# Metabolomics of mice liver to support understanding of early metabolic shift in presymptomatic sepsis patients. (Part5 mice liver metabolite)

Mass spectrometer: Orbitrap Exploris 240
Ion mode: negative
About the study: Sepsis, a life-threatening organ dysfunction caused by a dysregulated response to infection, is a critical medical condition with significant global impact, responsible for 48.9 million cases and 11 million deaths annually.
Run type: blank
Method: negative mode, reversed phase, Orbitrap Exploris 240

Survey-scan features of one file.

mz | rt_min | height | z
259.872 | 14.44 | 3.7e4 | -
498.850 | 14.44 | 3.2e4 | -
538.187 | 14.44 | 3.2e4 | -
444.879 | 14.44 | 3.1e4 | -
475.196 | 14.45 | 1.0e5 | -
452.182 | 14.45 | 5.8e4 | -
471.200 | 14.45 | 4.5e4 | -
611.717 | 14.45 | 3.7e4 | -
451.187 | 14.45 | 3.6e4 | -
236.920 | 14.45 | 3.2e4 | -
287.939 | 14.45 | 2.7e4 | -
633.167 | 14.46 | 6.3e4 | -
754.740 | 14.46 | 5.0e4 | -
199.887 | 14.46 | 4.6e4 | -
472.197 | 14.46 | 2.7e4 | -
461.216 | 14.47 | 4.4e4 | -
501.155 | 14.47 | 3.6e4 | -
463.162 | 14.48 | 3.4e4 | -
388.890 | 14.48 | 3.2e4 | -
312.836 | 14.49 | 1.1e5 | -
561.866 | 14.49 | 1.0e5 | -
297.864 | 14.49 | 9.3e4 | -
342.825 | 14.49 | 5.4e4 | -
114.949 | 14.49 | 5.4e4 | -
451.808 | 14.49 | 4.6e4 | -
159.947 | 14.49 | 3.8e4 | -
365.884 | 14.49 | 3.3e4 | -
290.937 | 14.49 | 3.0e4 | -
220.945 | 14.49 | 3.0e4 | -
463.890 | 14.50 | 5.4e4 | -
426.829 | 14.50 | 4.6e4 | -
393.894 | 14.50 | 4.5e4 | -
128.871 | 14.50 | 4.0e4 | -
195.855 | 14.50 | 3.7e4 | -
216.870 | 14.50 | 3.5e4 | -
165.894 | 14.51 | 6.2e4 | -
171.947 | 14.51 | 4.7e4 | -
397.138 | 14.51 | 4.6e4 | -
417.849 | 14.51 | 4.5e4 | -
182.902 | 14.51 | 3.8e4 | -
159.887 | 14.52 | 4.4e4 | -
507.876 | 14.52 | 4.0e4 | -
474.781 | 14.52 | 3.9e4 | -
404.954 | 14.52 | 3.9e4 | -
340.203 | 14.52 | 3.9e4 | -
384.874 | 14.53 | 4.8e4 | -
518.832 | 14.53 | 4.1e4 | -
186.934 | 14.53 | 3.9e4 | -
437.814 | 14.53 | 3.0e4 | -
468.817 | 14.53 | 2.8e4 | -
184.890 | 14.55 | 4.2e4 | -
130.984 | 14.55 | 3.5e4 | -
127.942 | 14.56 | 1.0e5 | -
197.924 | 14.56 | 9.0e4 | -
86.947 | 14.56 | 7.9e4 | -
131.944 | 14.56 | 7.0e4 | -
218.868 | 14.56 | 5.3e4 | -
550.799 | 14.56 | 5.2e4 | -
131.935 | 14.56 | 4.4e4 | -
189.940 | 14.56 | 3.1e4 | -
306.859 | 14.57 | 3.3e4 | -
327.832 | 14.57 | 3.3e4 | -
598.854 | 14.57 | 3.2e4 | -
624.707 | 14.57 | 2.9e4 | -
172.894 | 14.57 | 2.6e4 | -
248.922 | 14.58 | 3.5e4 | -
464.802 | 14.58 | 3.3e4 | -
305.870 | 14.59 | 4.8e4 | -
290.890 | 14.59 | 3.7e4 | -
193.997 | 14.59 | 3.2e4 | -
778.711 | 14.59 | 2.8e4 | -
544.819 | 14.60 | 4.6e4 | -
325.907 | 14.60 | 3.4e4 | -
517.780 | 14.60 | 3.3e4 | -
141.936 | 14.60 | 3.3e4 | -
204.974 | 14.60 | 3.3e4 | -
328.891 | 14.60 | 2.8e4 | -
526.182 | 14.60 | 2.4e4 | -
385.163 | 14.61 | 3.8e4 | -
463.890 | 14.61 | 3.8e4 | -
178.961 | 14.62 | 4.1e4 | -
136.872 | 14.62 | 3.4e4 | -
147.939 | 14.63 | 3.6e4 | -
790.697 | 14.63 | 2.9e4 | -
191.937 | 14.64 | 3.1e4 | -
748.724 | 14.64 | 2.8e4 | -
217.871 | 14.64 | 2.3e4 | -
342.854 | 14.66 | 4.0e4 | -
468.816 | 14.66 | 3.2e4 | -
162.934 | 14.67 | 3.9e4 | -
321.889 | 14.67 | 3.1e4 | -
195.855 | 14.67 | 2.7e4 | -
260.981 | 14.67 | 2.5e4 | -
519.778 | 14.68 | 3.7e4 | -
278.890 | 14.69 | 5.0e4 | -
667.704 | 14.69 | 3.6e4 | -
553.876 | 14.69 | 3.5e4 | -
369.877 | 14.69 | 3.3e4 | -
115.957 | 14.69 | 2.5e4 | -
355.850 | 14.70 | 3.4e4 | -
437.814 | 14.70 | 3.2e4 | -
669.750 | 14.70 | 3.1e4 | -
340.203 | 14.70 | 2.8e4 | -
172.830 | 14.70 | 2.7e4 | -
172.893 | 14.70 | 2.7e4 | -
344.864 | 14.70 | 2.5e4 | -
101.981 | 14.71 | 3.2e4 | -
343.893 | 14.71 | 3.1e4 | -
264.889 | 14.71 | 2.7e4 | -
417.849 | 14.72 | 3.6e4 | -
191.946 | 14.72 | 2.9e4 | -
174.961 | 14.72 | 2.7e4 | -
728.812 | 14.72 | 2.6e4 | -
452.923 | 14.73 | 4.6e4 | -
228.897 | 14.73 | 3.7e4 | -
154.974 | 14.73 | 3.6e4 | -
557.813 | 14.73 | 3.4e4 | -
167.923 | 14.73 | 2.7e4 | -
597.790 | 14.73 | 2.7e4 | -
219.951 | 14.74 | 1.1e5 | -
318.798 | 14.74 | 3.6e4 | -
507.876 | 14.74 | 3.3e4 | -
325.907 | 14.74 | 3.1e4 | -
678.797 | 14.74 | 2.8e4 | -
433.872 | 14.74 | 2.8e4 | -
159.878 | 14.74 | 2.7e4 | -
319.890 | 14.75 | 3.5e4 | -
189.940 | 14.75 | 2.8e4 | -
860.678 | 14.75 | 2.7e4 | -
161.885 | 14.75 | 2.5e4 | -
482.811 | 14.75 | 2.5e4 | -
556.720 | 14.76 | 2.8e4 | -
790.695 | 14.76 | 2.7e4 | -
191.937 | 14.76 | 2.5e4 | -
214.926 | 14.78 | 3.7e4 | -
541.824 | 14.78 | 3.5e4 | -
256.921 | 14.78 | 3.2e4 | -
204.974 | 14.78 | 2.8e4 | -
100.936 | 14.78 | 2.8e4 | -
750.724 | 14.78 | 2.4e4 | -
248.922 | 14.79 | 3.6e4 | -
146.943 | 14.79 | 2.8e4 | -
418.846 | 14.79 | 2.6e4 | -
236.879 | 14.80 | 3.9e4 | -
204.018 | 14.81 | 3.6e4 | -
128.871 | 14.81 | 3.5e4 | -
199.851 | 14.81 | 2.9e4 | -
199.887 | 14.82 | 4.4e4 | -
221.842 | 14.82 | 3.2e4 | -
507.876 | 14.82 | 3.0e4 | -
611.718 | 14.82 | 2.9e4 | -
257.906 | 14.82 | 2.7e4 | -
464.802 | 14.83 | 3.7e4 | -
562.778 | 14.83 | 3.3e4 | -
257.919 | 14.84 | 4.1e4 | -
517.779 | 14.84 | 3.2e4 | -
318.872 | 14.84 | 2.8e4 | -
318.891 | 14.84 | 2.6e4 | -
102.942 | 14.84 | 2.5e4 | -
591.763 | 14.85 | 4.0e4 | -
690.749 | 14.85 | 3.2e4 | -
641.776 | 14.86 | 3.2e4 | -
304.915 | 14.87 | 5.7e4 | -
522.776 | 14.87 | 3.1e4 | -
524.776 | 14.90 | 5.0e4 | -
340.203 | 14.90 | 3.9e4 | -
407.879 | 14.90 | 3.4e4 | -
186.888 | 14.90 | 2.6e4 | -
209.928 | 14.90 | 2.6e4 | -
526.810 | 14.90 | 2.5e4 | -
191.932 | 14.91 | 4.6e4 | -
306.859 | 14.91 | 3.2e4 | -
327.906 | 14.91 | 2.6e4 | -
206.855 | 14.92 | 4.1e4 | -
518.831 | 14.92 | 3.7e4 | -
342.854 | 14.92 | 3.6e4 | -
488.779 | 14.92 | 2.9e4 | -
306.924 | 14.93 | 3.5e4 | -
257.920 | 14.93 | 3.5e4 | -
422.153 | 14.93 | 2.8e4 | -
166.920 | 14.93 | 2.6e4 | -
754.077 | 14.94 | 3.0e4 | -
450.843 | 14.94 | 2.7e4 | -
